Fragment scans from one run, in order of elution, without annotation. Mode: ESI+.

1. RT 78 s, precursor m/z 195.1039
| mass | Abund |
| ----- | ----- |
| 99.983 | 9.9 |
| 100.075 | 6.1 |
| 107.048 | 66.2 |
| 109.053 | 15.5 |
| 109.095 | 6.1 |
| 118.920 | 21.9 |
| 133.052 | 12.0 |
| 134.894 | 10.7 |
| 135.044 | 100.0 |
| 136.049 | 34.4 |
| 141.954 | 9.4 |
| 149.046 | 16.8 |
| 156.888 | 5.1 |
| 170.967 | 14.0 |
| 180.913 | 20.6 |
| 186.921 | 8.9 |
| 188.926 | 9.9 |

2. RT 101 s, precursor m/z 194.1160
| mass | Abund |
| ----- | ----- |
| 77.021 | 6.9 |
| 84.960 | 14.0 |
| 90.908 | 8.1 |
| 99.045 | 6.5 |
| 105.074 | 7.9 |
| 107.049 | 100.0 |
| 108.055 | 9.4 |
| 114.950 | 5.6 |
| 121.074 | 5.6 |
| 130.963 | 5.6 |
| 134.065 | 6.9 |
| 134.940 | 7.9 |
| 135.044 | 80.3 |
| 140.947 | 5.9 |
| 149.042 | 6.3 |
| 154.905 | 6.0 |
| 183.910 | 5.8 |
| 188.928 | 11.5 |

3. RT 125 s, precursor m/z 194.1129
| mass | Abund |
| ----- | ----- |
| 84.957 | 8.9 |
| 86.945 | 6.8 |
| 98.982 | 10.4 |
| 101.020 | 7.2 |
| 107.050 | 62.1 |
| 108.053 | 8.9 |
| 130.884 | 7.7 |
| 135.044 | 100.0 |
| 136.044 | 12.4 |
| 138.929 | 6.2 |
| 140.952 | 11.6 |
| 145.899 | 7.9 |
| 168.923 | 13.0 |
| 170.912 | 26.7 |
| 174.054 | 8.1 |
| 186.939 | 17.2 |
| 187.936 | 7.0 |
| 188.927 | 14.1 |

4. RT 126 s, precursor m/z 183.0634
| mass | Abund |
| ----- | ----- |
| 81.025 | 6.6 |
| 82.064 | 9.3 |
| 89.939 | 11.6 |
| 90.946 | 17.2 |
| 97.969 | 100.0 |
| 98.970 | 6.5 |
| 112.037 | 6.5 |
| 113.963 | 50.8 |
| 118.943 | 21.9 |
| 127.979 | 7.9 |
| 130.970 | 7.5 |
| 131.973 | 9.6 |
| 133.982 | 8.8 |
| 137.091 | 8.3 |
| 140.950 | 7.1 |
| 148.977 | 13.4 |
| 152.980 | 6.1 |
| 153.142 | 6.1 |

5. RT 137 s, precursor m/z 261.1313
| mass | Abund |
| ----- | ----- |
| 83.047 | 8.9 |
| 84.081 | 9.1 |
| 99.042 | 8.9 |
| 125.968 | 7.6 |
| 131.086 | 9.6 |
| 150.019 | 12.1 |
| 176.884 | 9.6 |
| 190.095 | 7.9 |
| 191.060 | 9.1 |
| 194.874 | 7.9 |
| 214.927 | 8.9 |
| 217.109 | 7.4 |
| 220.855 | 8.7 |
| 230.926 | 8.9 |
| 235.854 | 9.6 |
| 246.891 | 7.6 |
| 259.121 | 9.8 |
| 261.130 | 100.0 |

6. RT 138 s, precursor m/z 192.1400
| mass | Abund |
| ----- | ----- |
| 84.936 | 8.9 |
| 84.961 | 8.2 |
| 105.072 | 29.5 |
| 106.071 | 9.2 |
| 107.049 | 51.1 |
| 107.927 | 9.2 |
| 109.932 | 14.6 |
| 115.005 | 14.6 |
| 133.065 | 17.1 |
| 135.044 | 100.0 |
| 136.960 | 14.4 |
| 150.933 | 13.6 |
| 161.954 | 5.5 |
| 170.913 | 21.1 |
| 176.068 | 8.4 |
| 176.105 | 9.9 |
| 180.911 | 9.4 |

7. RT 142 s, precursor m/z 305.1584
| mass | Abund |
| ----- | ----- |
| 84.960 | 8.9 |
| 88.040 | 8.6 |
| 89.937 | 9.1 |
| 102.089 | 10.7 |
| 102.947 | 10.0 |
| 131.974 | 9.6 |
| 149.988 | 10.7 |
| 164.201 | 8.9 |
| 170.913 | 9.6 |
| 185.014 | 9.1 |
| 190.874 | 9.3 |
| 203.020 | 12.2 |
| 219.027 | 9.8 |
| 224.944 | 8.9 |
| 243.066 | 11.0 |
| 244.112 | 11.7 |
| 302.798 | 10.5 |
| 305.158 | 100.0 |

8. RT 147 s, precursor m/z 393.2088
| mass | Abund |
| ----- | ----- |
| 75.026 | 6.2 |
| 110.975 | 6.7 |
| 112.990 | 7.6 |
| 130.965 | 6.9 |
| 132.931 | 9.2 |
| 149.053 | 6.2 |
| 213.009 | 7.9 |
| 231.098 | 7.6 |
| 257.003 | 8.2 |
| 279.140 | 6.7 |
| 300.984 | 6.2 |
| 306.848 | 11.8 |
| 329.077 | 7.4 |
| 331.039 | 7.1 |
| 335.867 | 6.9 |
| 342.414 | 8.2 |
| 368.672 | 8.4 |
| 393.210 | 100.0 |

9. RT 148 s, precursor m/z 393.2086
| mass | Abund |
| ----- | ----- |
| 98.978 | 11.2 |
| 117.009 | 9.1 |
| 150.972 | 8.5 |
| 221.907 | 7.7 |
| 238.918 | 9.9 |
| 247.023 | 7.7 |
| 277.959 | 9.4 |
| 280.924 | 8.2 |
| 282.969 | 9.1 |
| 287.961 | 7.8 |
| 290.829 | 8.0 |
| 298.996 | 9.1 |
| 303.119 | 8.9 |
| 307.135 | 9.1 |
| 311.849 | 9.6 |
| 333.847 | 8.5 |
| 333.959 | 8.4 |
| 393.210 | 100.0 |

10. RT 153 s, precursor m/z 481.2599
| mass | Abund |
| ----- | ----- |
| 166.088 | 7.3 |
| 178.878 | 7.3 |
| 188.917 | 7.3 |
| 206.925 | 8.2 |
| 214.916 | 8.4 |
| 225.027 | 7.7 |
| 270.934 | 10.8 |
| 281.036 | 7.2 |
| 284.953 | 9.1 |
| 303.068 | 7.3 |
| 307.884 | 7.7 |
| 311.010 | 10.0 |
| 332.877 | 7.9 |
| 345.018 | 8.2 |
| 391.932 | 7.0 |
| 396.164 | 7.2 |
| 462.970 | 7.7 |
| 481.264 | 100.0 |

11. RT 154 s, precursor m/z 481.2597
| mass | Abund |
| ----- | ----- |
| 127.086 | 6.4 |
| 184.883 | 6.1 |
| 217.005 | 7.0 |
| 221.017 | 8.2 |
| 236.017 | 7.1 |
| 236.033 | 7.8 |
| 243.063 | 6.6 |
| 279.814 | 6.3 |
| 286.091 | 10.1 |
| 289.033 | 10.1 |
| 304.370 | 8.9 |
| 306.973 | 6.4 |
| 322.824 | 6.3 |
| 346.167 | 9.0 |
| 351.430 | 6.8 |
| 377.125 | 7.5 |
| 415.838 | 8.5 |
| 481.265 | 100.0 |

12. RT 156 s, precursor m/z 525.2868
| mass | Abund |
| ----- | ----- |
| 98.991 | 6.2 |
| 158.066 | 7.3 |
| 168.072 | 5.7 |
| 276.902 | 6.9 |
| 286.142 | 6.5 |
| 303.941 | 5.7 |
| 312.382 | 5.5 |
| 317.883 | 5.8 |
| 318.984 | 6.8 |
| 324.837 | 5.5 |
| 333.970 | 6.4 |
| 348.125 | 9.4 |
| 369.907 | 9.4 |
| 375.125 | 5.9 |
| 441.810 | 6.8 |
| 457.993 | 6.8 |
| 499.292 | 8.4 |
| 525.291 | 100.0 |

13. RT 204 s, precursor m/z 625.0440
| mass | Abund |
| ----- | ----- |
| 477.990 | 5.6 |
| 540.006 | 13.1 |
| 558.018 | 4.6 |
| 622.029 | 100.0 |
| 623.032 | 17.3 |

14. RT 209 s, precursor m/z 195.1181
| mass | Abund |
| ----- | ----- |
| 78.994 | 8.3 |
| 87.943 | 7.2 |
| 107.049 | 38.2 |
| 108.051 | 21.2 |
| 108.957 | 6.3 |
| 124.108 | 5.5 |
| 135.044 | 100.0 |
| 136.112 | 6.8 |
| 154.072 | 8.5 |
| 154.122 | 7.8 |
| 154.943 | 5.7 |
| 156.962 | 8.5 |
| 162.110 | 8.7 |
| 166.010 | 5.7 |
| 174.983 | 6.6 |
| 179.077 | 6.6 |
| 189.925 | 8.3 |
| 195.122 | 8.1 |

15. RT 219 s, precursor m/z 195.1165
| mass | Abund |
| ----- | ----- |
| 81.070 | 6.5 |
| 84.956 | 8.4 |
| 91.052 | 8.3 |
| 92.903 | 9.9 |
| 98.061 | 7.1 |
| 107.048 | 31.6 |
| 108.051 | 7.6 |
| 108.958 | 7.5 |
| 133.993 | 6.8 |
| 135.043 | 100.0 |
| 136.044 | 6.3 |
| 136.928 | 5.8 |
| 137.967 | 6.3 |
| 138.078 | 6.0 |
| 156.960 | 6.3 |
| 157.017 | 6.8 |
| 170.964 | 7.1 |
| 171.968 | 8.4 |

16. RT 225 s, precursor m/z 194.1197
| mass | Abund |
| ----- | ----- |
| 83.929 | 4.3 |
| 98.060 | 5.4 |
| 99.003 | 6.4 |
| 103.059 | 9.9 |
| 107.049 | 89.3 |
| 108.899 | 5.0 |
| 109.903 | 6.1 |
| 121.101 | 7.6 |
| 130.922 | 5.6 |
| 135.044 | 100.0 |
| 143.087 | 4.5 |
| 155.978 | 8.1 |
| 156.941 | 10.2 |
| 161.071 | 6.7 |
| 170.948 | 7.5 |
| 170.993 | 5.6 |
| 186.936 | 5.7 |
| 194.120 | 4.8 |

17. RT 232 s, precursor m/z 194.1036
| mass | Abund |
| ----- | ----- |
| 79.057 | 9.6 |
| 85.946 | 8.2 |
| 90.902 | 7.5 |
| 105.043 | 8.3 |
| 105.069 | 5.9 |
| 107.049 | 37.6 |
| 108.048 | 20.6 |
| 114.917 | 6.8 |
| 118.921 | 8.9 |
| 135.043 | 100.0 |
| 136.049 | 16.3 |
| 136.926 | 6.0 |
| 137.053 | 9.1 |
| 170.912 | 7.1 |
| 170.962 | 6.4 |
| 172.949 | 8.9 |
| 180.908 | 11.0 |
| 188.923 | 5.9 |

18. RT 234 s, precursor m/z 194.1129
| mass | Abund |
| ----- | ----- |
| 79.055 | 5.7 |
| 86.994 | 6.9 |
| 95.085 | 4.9 |
| 98.989 | 8.6 |
| 105.066 | 5.5 |
| 107.049 | 69.2 |
| 108.053 | 18.8 |
| 112.940 | 5.4 |
| 114.070 | 6.5 |
| 115.005 | 6.1 |
| 125.966 | 4.7 |
| 127.086 | 5.5 |
| 132.997 | 4.3 |
| 135.044 | 100.0 |
| 137.045 | 6.8 |
| 150.976 | 5.5 |
| 151.915 | 6.6 |
| 187.944 | 5.5 |

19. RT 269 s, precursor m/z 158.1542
| mass | Abund |
| ----- | ----- |
| 76.929 | 10.0 |
| 84.959 | 9.3 |
| 90.947 | 17.4 |
| 96.936 | 6.3 |
| 98.100 | 8.6 |
| 100.941 | 12.3 |
| 102.090 | 54.2 |
| 103.092 | 14.3 |
| 105.073 | 5.5 |
| 106.990 | 6.1 |
| 110.097 | 7.7 |
| 112.923 | 5.9 |
| 113.961 | 7.5 |
| 125.964 | 6.8 |
| 128.942 | 6.3 |
| 137.986 | 10.7 |
| 150.981 | 7.2 |
| 158.155 | 100.0 |

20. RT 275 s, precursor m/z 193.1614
| mass | Abund |
| ----- | ----- |
| 80.057 | 9.3 |
| 84.959 | 19.0 |
| 91.051 | 10.4 |
| 94.060 | 8.0 |
| 98.060 | 7.2 |
| 101.936 | 7.6 |
| 107.049 | 54.1 |
| 114.958 | 6.8 |
| 129.945 | 8.5 |
| 133.931 | 7.8 |
| 135.043 | 100.0 |
| 136.052 | 11.2 |
| 149.943 | 11.4 |
| 167.952 | 4.9 |
| 171.028 | 9.1 |
| 181.034 | 7.6 |
| 188.031 | 8.2 |

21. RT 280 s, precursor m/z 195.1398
| mass | Abund |
| ----- | ----- |
| 101.952 | 6.2 |
| 105.045 | 8.1 |
| 107.049 | 52.5 |
| 108.049 | 6.1 |
| 118.921 | 6.1 |
| 135.043 | 100.0 |
| 136.049 | 13.5 |
| 140.946 | 4.3 |
| 154.074 | 9.0 |
| 155.080 | 10.2 |
| 155.975 | 4.9 |
| 156.012 | 5.9 |
| 172.958 | 5.8 |
| 177.134 | 10.2 |

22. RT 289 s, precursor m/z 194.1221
| mass | Abund |
| ----- | ----- |
| 81.064 | 7.7 |
| 90.869 | 8.3 |
| 91.014 | 7.4 |
| 98.984 | 10.2 |
| 107.047 | 73.2 |
| 112.920 | 8.5 |
| 116.998 | 8.3 |
| 117.935 | 10.8 |
| 118.942 | 11.3 |
| 124.107 | 7.7 |
| 135.045 | 100.0 |
| 136.046 | 7.0 |
| 137.048 | 7.7 |
| 150.937 | 7.4 |
| 151.061 | 7.9 |
| 152.951 | 6.8 |
| 158.937 | 6.8 |
| 168.918 | 7.2 |

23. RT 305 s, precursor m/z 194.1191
| mass | Abund |
| ----- | ----- |
| 94.063 | 7.6 |
| 99.063 | 9.6 |
| 106.074 | 5.7 |
| 107.049 | 25.0 |
| 108.055 | 8.0 |
| 110.907 | 5.9 |
| 118.916 | 15.4 |
| 128.051 | 9.2 |
| 133.063 | 8.8 |
| 135.044 | 100.0 |
| 136.047 | 21.9 |
| 140.085 | 6.6 |
| 145.018 | 5.5 |
| 155.980 | 11.1 |
| 163.042 | 15.2 |
| 172.946 | 9.0 |
| 189.922 | 9.8 |
| 194.119 | 10.2 |

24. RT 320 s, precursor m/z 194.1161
| mass | Abund |
| ----- | ----- |
| 81.032 | 5.6 |
| 82.936 | 7.5 |
| 83.051 | 6.5 |
| 84.956 | 5.2 |
| 92.904 | 5.9 |
| 98.060 | 4.3 |
| 100.935 | 8.1 |
| 107.049 | 67.0 |
| 118.041 | 7.0 |
| 118.914 | 7.1 |
| 133.018 | 4.7 |
| 133.963 | 6.0 |
| 135.043 | 100.0 |
| 136.046 | 10.9 |
| 136.934 | 6.8 |
| 152.932 | 8.1 |
| 169.137 | 6.1 |
| 170.967 | 6.3 |

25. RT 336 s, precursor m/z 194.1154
| mass | Abund |
| ----- | ----- |
| 84.960 | 8.9 |
| 90.905 | 11.4 |
| 95.048 | 8.7 |
| 105.069 | 8.3 |
| 107.049 | 64.1 |
| 109.100 | 8.7 |
| 113.940 | 9.1 |
| 117.032 | 6.6 |
| 118.918 | 8.1 |
| 130.942 | 6.8 |
| 133.924 | 7.4 |
| 135.045 | 100.0 |
| 136.047 | 7.6 |
| 136.934 | 9.1 |
| 149.061 | 9.3 |
| 167.070 | 9.7 |
| 169.073 | 6.8 |
| 170.934 | 8.7 |

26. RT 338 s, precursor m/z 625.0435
| mass | Abund |
| ----- | ----- |
| 477.989 | 5.9 |
| 540.007 | 13.5 |
| 558.016 | 4.8 |
| 622.029 | 100.0 |
| 623.031 | 15.6 |

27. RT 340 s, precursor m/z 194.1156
| mass | Abund |
| ----- | ----- |
| 79.053 | 5.9 |
| 84.961 | 5.2 |
| 107.049 | 63.7 |
| 109.065 | 5.6 |
| 118.947 | 5.9 |
| 124.077 | 6.4 |
| 131.919 | 5.8 |
| 135.044 | 100.0 |
| 136.047 | 17.5 |
| 136.943 | 6.8 |
| 148.087 | 5.6 |
| 166.865 | 7.3 |
| 168.981 | 6.7 |
| 169.016 | 8.2 |
| 185.024 | 6.1 |
| 194.113 | 6.8 |

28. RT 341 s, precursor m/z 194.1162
| mass | Abund |
| ----- | ----- |
| 81.033 | 9.9 |
| 83.933 | 10.6 |
| 106.847 | 9.4 |
| 107.047 | 74.0 |
| 109.043 | 10.4 |
| 118.946 | 12.0 |
| 121.027 | 11.1 |
| 126.969 | 12.2 |
| 133.971 | 8.5 |
| 135.044 | 100.0 |
| 136.048 | 9.9 |
| 140.952 | 14.1 |
| 150.939 | 11.3 |
| 162.076 | 9.0 |
| 174.982 | 9.2 |
| 177.062 | 13.1 |
| 182.086 | 10.4 |
| 194.119 | 22.4 |

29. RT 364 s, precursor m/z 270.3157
| mass | Abund |
| ----- | ----- |
| 84.959 | 5.7 |
| 102.130 | 5.3 |
| 134.970 | 6.0 |
| 149.134 | 5.6 |
| 186.224 | 21.6 |
| 202.008 | 5.0 |
| 204.129 | 5.7 |
| 206.893 | 8.2 |
| 215.936 | 5.6 |
| 217.003 | 6.5 |
| 224.125 | 6.8 |
| 226.249 | 3.7 |
| 233.041 | 3.9 |
| 245.084 | 6.3 |
| 249.079 | 5.6 |
| 251.238 | 5.0 |
| 265.891 | 4.5 |
| 270.319 | 100.0 |

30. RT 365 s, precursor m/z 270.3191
| mass | Abund |
| ----- | ----- |
| 80.947 | 5.2 |
| 109.100 | 10.8 |
| 127.079 | 4.3 |
| 160.923 | 6.4 |
| 162.934 | 10.2 |
| 164.933 | 6.6 |
| 166.870 | 5.7 |
| 182.108 | 6.8 |
| 184.950 | 10.2 |
| 186.222 | 49.1 |
| 193.932 | 6.6 |
| 195.231 | 7.3 |
| 199.858 | 6.1 |
| 208.122 | 8.3 |
| 208.886 | 5.0 |
| 233.076 | 6.1 |
| 268.299 | 6.8 |
| 270.317 | 100.0 |

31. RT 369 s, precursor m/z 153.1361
| mass | Abund |
| ----- | ----- |
| 85.081 | 7.6 |
| 96.082 | 15.3 |
| 98.088 | 11.9 |
| 108.909 | 7.6 |
| 111.091 | 7.2 |
| 123.015 | 8.3 |
| 124.092 | 4.5 |
| 125.065 | 4.0 |
| 133.929 | 7.2 |
| 140.057 | 7.4 |
| 153.138 | 100.0 |

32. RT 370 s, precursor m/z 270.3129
| mass | Abund |
| ----- | ----- |
| 79.052 | 23.8 |
| 83.083 | 20.6 |
| 90.053 | 18.8 |
| 97.069 | 27.1 |
| 102.130 | 49.5 |
| 105.069 | 20.2 |
| 118.966 | 16.5 |
| 163.005 | 23.8 |
| 177.113 | 17.9 |
| 184.207 | 22.9 |
| 186.223 | 100.0 |
| 187.223 | 72.0 |
| 191.019 | 26.1 |
| 203.036 | 17.4 |
| 213.133 | 18.3 |
| 225.989 | 21.1 |
| 244.890 | 18.3 |
| 254.241 | 21.1 |

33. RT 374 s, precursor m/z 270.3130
| mass | Abund |
| ----- | ----- |
| 76.944 | 5.3 |
| 81.071 | 5.1 |
| 95.087 | 4.6 |
| 102.934 | 4.2 |
| 129.066 | 4.2 |
| 157.894 | 5.8 |
| 158.973 | 4.7 |
| 166.979 | 6.5 |
| 184.206 | 4.6 |
| 186.223 | 44.2 |
| 187.228 | 4.9 |
| 190.118 | 4.4 |
| 211.011 | 4.6 |
| 213.133 | 10.7 |
| 216.128 | 5.0 |
| 237.101 | 4.9 |
| 251.068 | 4.7 |
| 270.316 | 100.0 |

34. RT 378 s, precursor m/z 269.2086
| mass | Abund |
| ----- | ----- |
| 100.110 | 89.1 |
| 102.123 | 30.0 |
| 112.090 | 27.3 |
| 145.028 | 29.1 |
| 175.007 | 26.4 |
| 184.877 | 30.9 |
| 186.223 | 100.0 |
| 187.226 | 68.2 |
| 190.923 | 31.8 |
| 191.883 | 30.0 |
| 203.893 | 18.2 |
| 222.144 | 40.0 |
| 224.892 | 34.5 |
| 243.074 | 51.8 |
| 247.018 | 30.9 |
| 253.094 | 35.4 |

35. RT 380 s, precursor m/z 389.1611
| mass | Abund |
| ----- | ----- |
| 91.056 | 24.0 |
| 115.961 | 10.4 |
| 116.973 | 12.1 |
| 120.975 | 12.3 |
| 149.023 | 12.1 |
| 165.081 | 11.0 |
| 211.023 | 35.0 |
| 212.029 | 30.2 |
| 223.838 | 11.5 |
| 229.037 | 86.8 |
| 247.048 | 85.5 |
| 248.050 | 36.9 |
| 269.046 | 20.6 |
| 287.058 | 69.4 |
| 305.060 | 15.1 |
| 323.077 | 100.0 |
| 324.081 | 26.8 |
| 325.066 | 12.1 |

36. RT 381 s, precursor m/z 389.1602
| mass | Abund |
| ----- | ----- |
| 91.054 | 32.6 |
| 132.987 | 6.9 |
| 169.094 | 6.5 |
| 211.026 | 49.0 |
| 212.022 | 8.3 |
| 229.036 | 43.8 |
| 230.037 | 17.5 |
| 231.030 | 9.5 |
| 247.045 | 100.0 |
| 248.048 | 14.4 |
| 249.040 | 10.0 |
| 269.046 | 13.7 |
| 287.053 | 52.1 |
| 305.065 | 14.8 |
| 306.073 | 9.3 |
| 323.077 | 43.4 |
| 324.081 | 10.0 |
| 325.056 | 10.0 |

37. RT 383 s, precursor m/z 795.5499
| mass | Abund |
| ----- | ----- |
| 115.963 | 12.0 |
| 125.965 | 8.6 |
| 133.977 | 11.3 |
| 158.910 | 7.1 |
| 171.047 | 9.2 |
| 184.071 | 7.6 |
| 254.213 | 11.7 |
| 301.983 | 7.3 |
| 338.951 | 7.6 |
| 390.881 | 8.0 |
| 410.122 | 8.0 |
| 476.896 | 7.6 |
| 536.971 | 7.3 |
| 625.205 | 8.8 |
| 672.594 | 9.6 |
| 701.395 | 11.7 |
| 704.335 | 13.6 |
| 795.546 | 100.0 |

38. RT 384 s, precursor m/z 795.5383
| mass | Abund |
| ----- | ----- |
| 133.974 | 10.0 |
| 162.905 | 8.3 |
| 184.076 | 16.6 |
| 254.853 | 7.8 |
| 303.060 | 13.5 |
| 314.862 | 10.0 |
| 381.028 | 7.6 |
| 505.868 | 11.6 |
| 558.470 | 7.8 |
| 560.608 | 7.6 |
| 561.286 | 10.2 |
| 561.754 | 10.2 |
| 581.040 | 10.7 |
| 619.054 | 9.5 |
| 677.227 | 9.3 |
| 682.064 | 12.6 |
| 725.553 | 10.7 |
| 795.539 | 100.0 |

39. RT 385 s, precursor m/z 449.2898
| mass | Abund |
| ----- | ----- |
| 78.985 | 1.9 |
| 111.022 | 2.5 |
| 127.039 | 2.3 |
| 171.062 | 1.8 |
| 199.002 | 2.1 |
| 210.120 | 1.7 |
| 219.055 | 1.9 |
| 223.074 | 1.7 |
| 225.057 | 1.7 |
| 259.130 | 1.8 |
| 287.049 | 1.9 |
| 337.170 | 3.8 |
| 359.246 | 1.8 |
| 363.295 | 1.9 |
| 384.234 | 2.1 |
| 387.179 | 2.0 |
| 405.145 | 1.9 |
| 449.287 | 100.0 |

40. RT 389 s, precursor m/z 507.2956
| mass | Abund |
| ----- | ----- |
| 80.950 | 5.7 |
| 99.046 | 6.6 |
| 130.971 | 5.7 |
| 135.114 | 5.5 |
| 140.072 | 5.3 |
| 169.162 | 4.8 |
| 189.029 | 6.7 |
| 192.909 | 5.3 |
| 199.093 | 4.9 |
| 220.939 | 6.6 |
| 221.107 | 5.7 |
| 224.881 | 4.7 |
| 325.281 | 5.3 |
| 329.024 | 6.7 |
| 403.250 | 7.9 |
| 404.250 | 10.3 |
| 505.334 | 5.2 |
| 507.294 | 100.0 |

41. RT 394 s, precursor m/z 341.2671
| mass | Abund |
| ----- | ----- |
| 86.063 | 9.8 |
| 93.071 | 8.9 |
| 95.086 | 7.9 |
| 100.075 | 7.4 |
| 137.060 | 7.2 |
| 147.095 | 5.8 |
| 149.133 | 5.4 |
| 163.075 | 5.4 |
| 163.145 | 8.4 |
| 184.072 | 7.5 |
| 221.884 | 8.4 |
| 226.041 | 6.1 |
| 235.243 | 13.3 |
| 240.237 | 14.7 |
| 257.871 | 6.5 |
| 282.084 | 6.5 |
| 339.258 | 7.9 |
| 341.264 | 100.0 |

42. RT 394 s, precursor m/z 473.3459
| mass | Abund |
| ----- | ----- |
| 120.011 | 3.9 |
| 128.952 | 4.0 |
| 132.984 | 4.1 |
| 137.058 | 4.1 |
| 154.011 | 5.0 |
| 162.905 | 3.9 |
| 196.922 | 7.1 |
| 218.872 | 4.6 |
| 233.090 | 3.3 |
| 237.006 | 7.4 |
| 268.108 | 3.9 |
| 284.812 | 3.3 |
| 288.101 | 4.1 |
| 386.313 | 3.6 |
| 387.219 | 4.4 |
| 404.105 | 3.6 |
| 411.096 | 3.6 |
| 473.346 | 100.0 |

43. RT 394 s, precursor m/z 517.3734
| mass | Abund |
| ----- | ----- |
| 91.055 | 11.5 |
| 128.023 | 11.2 |
| 141.089 | 7.1 |
| 156.076 | 7.1 |
| 192.976 | 6.2 |
| 262.129 | 6.2 |
| 263.072 | 7.6 |
| 297.046 | 5.8 |
| 300.883 | 7.3 |
| 315.128 | 6.3 |
| 362.240 | 7.0 |
| 391.226 | 5.8 |
| 421.147 | 7.8 |
| 459.243 | 5.8 |
| 499.292 | 8.9 |
| 515.199 | 5.3 |
| 515.346 | 11.0 |
| 517.374 | 100.0 |

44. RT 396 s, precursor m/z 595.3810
| mass | Abund |
| ----- | ----- |
| 195.162 | 7.0 |
| 214.054 | 7.3 |
| 216.920 | 6.8 |
| 226.961 | 7.0 |
| 249.185 | 8.4 |
| 265.913 | 7.0 |
| 269.098 | 10.7 |
| 278.917 | 6.0 |
| 296.849 | 7.3 |
| 299.062 | 7.8 |
| 309.092 | 6.6 |
| 359.020 | 6.3 |
| 371.274 | 8.4 |
| 391.032 | 7.9 |
| 409.104 | 6.3 |
| 501.143 | 6.2 |
| 563.297 | 7.3 |
| 595.382 | 100.0 |

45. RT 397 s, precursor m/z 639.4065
| mass | Abund |
| ----- | ----- |
| 133.063 | 9.5 |
| 167.035 | 17.3 |
| 184.109 | 9.7 |
| 184.894 | 9.0 |
| 186.062 | 11.6 |
| 210.188 | 9.5 |
| 232.096 | 11.9 |
| 250.882 | 10.4 |
| 263.087 | 10.4 |
| 270.851 | 12.6 |
| 291.875 | 10.9 |
| 307.078 | 11.6 |
| 357.147 | 12.4 |
| 422.789 | 9.0 |
| 607.893 | 12.4 |
| 621.154 | 9.3 |
| 637.105 | 13.3 |
| 639.405 | 100.0 |

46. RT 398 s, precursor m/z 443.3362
| mass | Abund |
| ----- | ----- |
| 90.975 | 11.9 |
| 101.054 | 7.9 |
| 117.090 | 8.6 |
| 121.096 | 10.2 |
| 122.101 | 10.0 |
| 164.927 | 15.6 |
| 167.055 | 7.9 |
| 174.009 | 9.8 |
| 184.074 | 8.4 |
| 184.892 | 8.8 |
| 186.118 | 15.6 |
| 189.005 | 8.6 |
| 191.078 | 11.4 |
| 287.964 | 13.0 |
| 343.221 | 9.3 |
| 399.237 | 8.8 |
| 441.324 | 9.5 |
| 443.333 | 100.0 |

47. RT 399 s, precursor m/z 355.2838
| mass | Abund |
| ----- | ----- |
| 77.005 | 12.1 |
| 80.945 | 5.4 |
| 95.083 | 4.5 |
| 103.023 | 4.9 |
| 111.956 | 4.9 |
| 115.057 | 5.2 |
| 119.055 | 5.7 |
| 133.068 | 7.6 |
| 135.048 | 4.8 |
| 151.082 | 5.4 |
| 182.892 | 5.1 |
| 184.069 | 5.9 |
| 253.128 | 5.1 |
| 284.109 | 7.9 |
| 312.334 | 6.5 |
| 313.212 | 9.3 |
| 315.232 | 4.9 |
| 355.281 | 100.0 |

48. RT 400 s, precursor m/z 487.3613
| mass | Abund |
| ----- | ----- |
| 103.052 | 0.9 |
| 123.042 | 1.1 |
| 137.059 | 1.2 |
| 181.082 | 0.9 |
| 184.075 | 0.9 |
| 192.988 | 1.3 |
| 218.925 | 0.9 |
| 221.875 | 1.1 |
| 228.225 | 1.5 |
| 289.215 | 0.9 |
| 345.153 | 1.4 |
| 396.381 | 0.9 |
| 400.309 | 0.9 |
| 450.038 | 1.0 |
| 466.316 | 1.1 |
| 467.083 | 1.2 |
| 485.344 | 2.9 |
| 487.361 | 100.0 |

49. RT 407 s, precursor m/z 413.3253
| mass | Abund |
| ----- | ----- |
| 128.956 | 8.2 |
| 132.991 | 8.4 |
| 151.068 | 12.5 |
| 152.149 | 7.0 |
| 180.178 | 8.8 |
| 210.881 | 7.4 |
| 212.233 | 8.0 |
| 221.114 | 8.0 |
| 237.150 | 8.6 |
| 277.255 | 9.0 |
| 304.046 | 12.1 |
| 315.158 | 8.2 |
| 317.036 | 8.2 |
| 344.816 | 7.2 |
| 354.300 | 7.0 |
| 391.318 | 11.0 |
| 410.383 | 9.0 |
| 413.320 | 100.0 |

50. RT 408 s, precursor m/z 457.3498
| mass | Abund |
| ----- | ----- |
| 86.094 | 7.7 |
| 138.128 | 10.3 |
| 181.051 | 9.5 |
| 197.002 | 7.7 |
| 201.030 | 15.4 |
| 214.085 | 11.3 |
| 224.005 | 8.2 |
| 230.204 | 11.3 |
| 239.990 | 10.0 |
| 240.233 | 6.7 |
| 262.868 | 8.5 |
| 291.231 | 10.0 |
| 295.177 | 8.7 |
| 327.121 | 8.5 |
| 352.953 | 9.3 |
| 399.491 | 5.7 |
| 457.348 | 100.0 |

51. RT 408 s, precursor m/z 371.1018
| mass | Abund |
| ----- | ----- |
| 75.027 | 10.3 |
| 150.052 | 7.2 |
| 159.115 | 7.5 |
| 167.062 | 11.5 |
| 266.999 | 28.8 |
| 269.981 | 10.4 |
| 278.972 | 7.5 |
| 281.051 | 17.4 |
| 285.009 | 100.0 |
| 286.011 | 7.6 |
| 288.056 | 8.7 |
| 299.065 | 11.8 |
| 300.062 | 7.2 |
| 301.062 | 11.6 |
| 355.076 | 13.5 |
| 355.319 | 8.4 |
| 357.054 | 7.5 |
| 369.296 | 42.9 |

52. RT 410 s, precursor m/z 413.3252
| mass | Abund |
| ----- | ----- |
| 80.946 | 4.1 |
| 85.067 | 8.0 |
| 118.969 | 5.2 |
| 119.086 | 7.6 |
| 164.103 | 4.5 |
| 166.972 | 5.4 |
| 166.995 | 3.0 |
| 175.878 | 2.6 |
| 181.047 | 3.7 |
| 184.172 | 4.1 |
| 209.075 | 4.5 |
| 217.038 | 4.9 |
| 281.130 | 4.1 |
| 311.294 | 5.2 |
| 346.243 | 5.6 |
| 413.326 | 100.0 |

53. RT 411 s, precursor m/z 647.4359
| mass | Abund |
| ----- | ----- |
| 116.989 | 10.5 |
| 124.971 | 11.3 |
| 151.881 | 12.4 |
| 184.883 | 22.3 |
| 225.093 | 11.6 |
| 228.140 | 10.5 |
| 240.890 | 11.3 |
| 317.210 | 10.7 |
| 348.131 | 10.7 |
| 369.800 | 13.5 |
| 420.116 | 14.1 |
| 427.231 | 12.1 |
| 469.221 | 11.0 |
| 530.414 | 12.1 |
| 601.441 | 15.7 |
| 645.479 | 12.7 |
| 645.693 | 11.6 |
| 647.439 | 100.0 |

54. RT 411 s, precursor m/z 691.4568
| mass | Abund |
| ----- | ----- |
| 128.991 | 9.0 |
| 153.091 | 9.3 |
| 162.913 | 17.5 |
| 217.922 | 11.9 |
| 264.033 | 13.0 |
| 270.961 | 9.8 |
| 280.895 | 18.3 |
| 291.911 | 10.3 |
| 329.993 | 9.8 |
| 346.335 | 11.7 |
| 351.245 | 11.4 |
| 352.799 | 10.6 |
| 522.285 | 10.9 |
| 525.289 | 11.4 |
| 564.484 | 9.3 |
| 592.215 | 11.7 |
| 596.151 | 9.8 |
| 691.462 | 100.0 |

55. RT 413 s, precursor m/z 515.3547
| mass | Abund |
| ----- | ----- |
| 90.974 | 8.2 |
| 106.965 | 9.5 |
| 117.093 | 7.1 |
| 132.993 | 8.6 |
| 158.962 | 8.2 |
| 168.037 | 8.0 |
| 176.932 | 12.7 |
| 184.888 | 10.5 |
| 213.011 | 10.3 |
| 257.268 | 8.6 |
| 275.207 | 7.5 |
| 283.266 | 23.2 |
| 284.264 | 7.1 |
| 331.201 | 9.0 |
| 377.239 | 9.5 |
| 473.575 | 8.8 |
| 512.497 | 12.3 |
| 515.357 | 100.0 |

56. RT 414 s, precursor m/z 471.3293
| mass | Abund |
| ----- | ----- |
| 128.957 | 7.5 |
| 130.999 | 6.6 |
| 139.034 | 7.5 |
| 173.011 | 8.1 |
| 192.905 | 6.1 |
| 199.030 | 8.8 |
| 200.947 | 7.9 |
| 210.918 | 9.3 |
| 213.236 | 9.3 |
| 240.239 | 8.1 |
| 242.839 | 9.4 |
| 284.139 | 6.6 |
| 284.269 | 6.3 |
| 299.032 | 6.8 |
| 335.155 | 7.1 |
| 400.803 | 7.5 |
| 417.203 | 6.8 |
| 471.331 | 100.0 |

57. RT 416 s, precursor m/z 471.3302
| mass | Abund |
| ----- | ----- |
| 113.134 | 10.1 |
| 132.985 | 11.9 |
| 140.906 | 9.8 |
| 163.907 | 11.2 |
| 169.088 | 12.9 |
| 184.072 | 9.6 |
| 195.911 | 9.4 |
| 198.996 | 11.7 |
| 203.068 | 9.8 |
| 207.905 | 9.1 |
| 214.063 | 12.4 |
| 227.955 | 11.2 |
| 231.048 | 11.2 |
| 240.230 | 20.8 |
| 301.055 | 10.1 |
| 387.290 | 11.5 |
| 469.331 | 14.8 |
| 471.333 | 100.0 |

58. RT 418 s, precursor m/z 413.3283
| mass | Abund |
| ----- | ----- |
| 80.950 | 15.1 |
| 119.086 | 12.7 |
| 148.943 | 8.8 |
| 188.951 | 7.5 |
| 191.030 | 6.2 |
| 208.958 | 8.1 |
| 211.038 | 7.0 |
| 232.061 | 6.4 |
| 282.280 | 5.5 |
| 286.062 | 7.2 |
| 288.172 | 9.9 |
| 310.313 | 6.6 |
| 327.965 | 5.1 |
| 353.185 | 6.1 |
| 371.174 | 4.0 |
| 402.467 | 5.0 |
| 411.353 | 5.0 |
| 413.324 | 100.0 |

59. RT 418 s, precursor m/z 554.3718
| mass | Abund |
| ----- | ----- |
| 90.973 | 11.4 |
| 165.093 | 12.8 |
| 198.083 | 10.9 |
| 262.021 | 13.0 |
| 267.080 | 10.9 |
| 280.897 | 12.8 |
| 283.268 | 47.6 |
| 284.811 | 11.7 |
| 311.294 | 79.6 |
| 312.298 | 19.3 |
| 343.130 | 12.0 |
| 347.793 | 11.7 |
| 352.889 | 13.6 |
| 403.326 | 11.7 |
| 526.184 | 13.9 |
| 551.620 | 31.5 |
| 552.246 | 13.9 |
| 554.370 | 100.0 |

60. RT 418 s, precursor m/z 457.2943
| mass | Abund |
| ----- | ----- |
| 121.063 | 54.7 |
| 164.930 | 56.2 |
| 181.120 | 51.6 |
| 184.027 | 59.4 |
| 184.899 | 82.8 |
| 192.068 | 68.7 |
| 196.929 | 64.1 |
| 206.022 | 76.5 |
| 225.221 | 70.3 |
| 252.882 | 53.1 |
| 329.142 | 64.1 |
| 331.143 | 53.1 |
| 364.954 | 59.4 |
| 389.214 | 60.9 |
| 401.149 | 76.5 |
| 423.329 | 65.6 |
| 455.340 | 82.8 |
| 457.298 | 100.0 |

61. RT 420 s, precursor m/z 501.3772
| mass | Abund |
| ----- | ----- |
| 80.947 | 3.9 |
| 90.976 | 10.0 |
| 140.066 | 2.3 |
| 158.964 | 10.7 |
| 184.889 | 4.3 |
| 202.904 | 2.9 |
| 226.945 | 4.0 |
| 231.095 | 2.6 |
| 240.225 | 4.0 |
| 252.877 | 5.5 |
| 279.063 | 2.4 |
| 283.268 | 3.9 |
| 293.978 | 2.5 |
| 329.151 | 2.7 |
| 439.213 | 2.4 |
| 499.213 | 2.7 |
| 499.362 | 6.3 |
| 501.376 | 100.0 |

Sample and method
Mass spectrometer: maXis
Study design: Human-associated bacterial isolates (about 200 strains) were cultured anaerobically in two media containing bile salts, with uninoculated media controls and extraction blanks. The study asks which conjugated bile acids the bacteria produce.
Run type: blank
Method: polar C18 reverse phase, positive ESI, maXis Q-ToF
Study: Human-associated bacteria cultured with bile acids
